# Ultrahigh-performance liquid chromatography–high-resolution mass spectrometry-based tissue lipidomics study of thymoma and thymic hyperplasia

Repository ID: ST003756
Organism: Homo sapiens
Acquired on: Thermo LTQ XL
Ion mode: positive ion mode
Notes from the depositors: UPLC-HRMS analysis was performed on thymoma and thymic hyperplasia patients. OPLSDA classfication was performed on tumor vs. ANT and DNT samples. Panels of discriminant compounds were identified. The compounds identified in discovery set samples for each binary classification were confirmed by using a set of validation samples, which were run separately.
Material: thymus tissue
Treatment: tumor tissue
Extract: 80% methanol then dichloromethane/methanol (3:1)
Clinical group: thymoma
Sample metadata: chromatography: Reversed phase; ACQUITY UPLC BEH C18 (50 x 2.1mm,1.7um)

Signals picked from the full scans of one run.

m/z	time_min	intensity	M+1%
633.626	13.59	1.5e4	-
132.101	13.61	1.0e5	-
324.216	13.63	3.2e4	-
174.160	13.64	9.1e4	-
132.101	13.73	1.0e5	-
174.160	13.79	8.6e4	-
614.570	13.79	6.4e4	30
829.675	13.79	1.3e4	-
132.101	13.81	1.0e5	-
530.345	13.81	1.9e4	32
819.590	13.81	8.6e3	-
586.538	13.82	3.3e4	37
302.305	13.82	1.4e4	-
716.615	13.86	1.5e4	46
274.273	13.89	3.1e4	-
818.587	13.89	1.7e4	-
782.603	13.91	4.7e4	43
688.585	13.91	2.1e4	42
667.524	13.91	1.5e4	43
800.652	13.93	7.8e4	-
802.655	13.93	9.0e3	63
330.336	13.96	3.2e4	14
762.598	13.96	1.4e4	-
824.612	13.96	1.3e4	51
801.654	13.98	2.5e4	-
902.696	13.98	1.8e4	54
642.591	13.98	1.5e4	17
617.509	13.98	1.4e4	-
806.602	14.00	1.5e4	53
796.663	14.03	9.4e3	45
552.569	14.05	1.1e4	36
780.587	14.07	1.6e4	60
708.509	14.08	4.0e4	-
1134.783	14.08	2.1e4	63
798.597	14.08	1.6e4	48
756.586	14.08	1.4e4	42
826.666	14.10	7.0e4	42
384.346	14.10	6.4e4	-
358.367	14.10	3.7e4	-
221.059	14.10	1.7e4	-
151.096	14.10	8.0e3	-
828.689	14.12	4.6e4	39
544.455	14.12	1.9e4	28
760.582	14.12	1.3e4	44
623.643	14.14	2.2e4	40
709.512	14.14	1.7e4	26
572.486	14.14	9.3e3	-
516.423	14.15	2.1e4	28
1108.767	14.15	7.7e3	69
664.586	14.17	7.3e4	34
692.617	14.17	4.4e4	39
656.580	14.17	1.1e4	38
488.392	14.17	8.4e3	-
643.524	14.19	1.4e4	-
716.636	14.21	1.3e4	43
596.614	14.21	9.8e3	-
506.526	14.21	9.8e3	27
675.674	14.21	9.5e3	43
630.616	14.22	2.6e4	44
852.681	14.24	9.6e4	39
813.499	14.24	1.0e4	174
813.785	14.26	3.0e4	48
813.773	14.26	2.7e4	59
813.576	14.26	2.5e4	51
814.589	14.26	1.2e4	-
951.632	14.26	8.8e3	-
883.644	14.27	7.5e4	45
688.606	14.27	1.2e4	40
814.801	14.27	1.2e4	41
835.662	14.29	1.0e5	41
203.549	14.29	1.1e4	-
813.422	14.29	9.3e3	83
814.849	14.29	8.0e3	-
892.676	14.30	1.0e5	39
825.658	14.30	2.6e4	119
203.423	14.30	2.2e4	16
814.832	14.30	1.2e4	-
813.409	14.30	1.0e4	83
814.022	14.30	9.9e3	79
1017.621	14.30	9.8e3	55
203.674	14.30	9.6e3	-
813.445	14.30	8.9e3	70
813.340	14.30	8.5e3	149
814.503	14.30	8.1e3	125
198.679	14.30	8.0e3	-
532.543	14.32	6.7e4	-
972.730	14.32	5.5e4	59
813.733	14.32	3.8e4	56
813.549	14.32	2.0e4	46
813.804	14.32	1.9e4	56
813.532	14.32	1.9e4	-
813.597	14.32	1.6e4	-
851.636	14.32	1.0e4	63
813.472	14.32	8.3e3	181
732.589	14.32	7.7e3	-
787.625	14.34	1.5e4	-
198.684	14.34	8.6e3	-
196.793	14.35	1.5e4	-
813.790	14.35	1.2e4	-
812.655	14.35	1.1e4	70
478.496	14.37	7.3e4	29
583.611	14.37	1.5e4	35
866.658	14.37	1.5e4	61
788.636	14.37	1.4e4	-
918.690	14.37	1.4e4	-
495.522	14.37	1.1e4	-
198.681	14.37	9.2e3	-
594.580	14.38	9.3e4	28
595.611	14.38	2.7e4	-
857.627	14.38	2.2e4	50
639.638	14.38	1.4e4	51
273.493	14.38	9.3e3	-
826.676	14.38	9.0e3	-
656.580	14.40	2.7e4	36
628.549	14.40	2.5e4	42
809.647	14.40	1.7e4	44
946.714	14.40	1.3e4	63
668.592	14.40	1.1e4	-
787.739	14.40	9.3e3	48
658.621	14.40	8.5e3	-
628.600	14.42	1.6e4	34
652.621	14.42	1.6e4	42
494.563	14.42	8.2e3	-
198.682	14.42	7.9e3	-
665.653	14.45	3.2e4	40
868.675	14.46	7.7e4	46
1008.016	14.46	3.5e4	67
878.695	14.46	3.0e4	-
196.795	14.46	1.3e4	-
896.707	14.46	1.3e4	73
637.659	14.46	9.7e3	43
912.703	14.46	9.7e3	71
669.539	14.46	8.7e3	-
924.740	14.48	2.1e4	78
1034.031	14.48	1.5e4	83
430.406	14.48	1.3e4	-
940.733	14.48	9.3e3	73
698.252	14.50	3.7e4	46
632.606	14.50	8.9e3	-
547.554	14.51	7.0e4	30
850.627	14.55	1.0e4	-
648.590	14.55	7.7e3	48
855.736	14.56	6.3e4	40
894.691	14.56	2.9e4	54
572.486	14.56	1.2e4	-
777.778	14.56	1.1e4	64
639.647	14.56	1.1e4	-
620.606	14.58	3.7e4	33
832.660	14.58	3.5e4	44
665.664	14.58	3.0e4	49
792.668	14.58	2.4e4	45
594.589	14.58	1.2e4	49
734.627	14.59	7.9e4	45
774.599	14.59	6.7e4	38
706.596	14.59	4.7e4	39
760.642	14.59	1.5e4	45
726.635	14.59	1.1e4	63
824.612	14.59	8.8e3	75
522.595	14.61	2.6e4	28
556.543	14.61	2.5e4	37
661.657	14.61	2.2e4	41
196.797	14.61	1.1e4	-
732.611	14.61	1.1e4	48
829.719	14.61	1.0e4	72
292.299	14.61	7.9e3	-
506.527	14.63	4.0e4	28
876.680	14.63	3.4e4	61
766.652	14.63	2.4e4	35
583.611	14.63	1.7e4	36
826.629	14.63	1.2e4	57
836.693	14.63	1.0e4	51
806.644	14.63	9.9e3	51
690.601	14.64	4.9e4	30
718.631	14.64	2.9e4	52
661.641	14.64	1.0e4	-
558.558	14.68	3.3e4	31
872.633	14.68	1.5e4	64
549.570	14.69	7.3e4	28
794.684	14.69	2.7e4	51
833.278	14.69	2.1e4	-
834.211	14.69	1.7e4	45
827.698	14.71	6.4e4	48
789.683	14.71	5.0e4	40
660.637	14.71	2.8e4	-
883.247	14.71	2.7e4	78
196.794	14.71	1.3e4	-
834.200	14.71	1.1e4	69
820.699	14.73	1.6e4	51
815.682	14.73	8.2e3	-
846.618	14.74	4.7e4	49
577.601	14.74	9.1e3	45
550.626	14.76	1.8e4	-
871.643	14.76	9.3e3	-
823.662	14.76	8.5e3	-
608.595	14.78	9.7e3	55
804.672	14.79	9.3e3	-
598.574	14.81	2.9e4	36
776.650	14.81	2.8e4	41
718.594	14.81	1.0e4	-
679.668	14.81	8.9e3	-
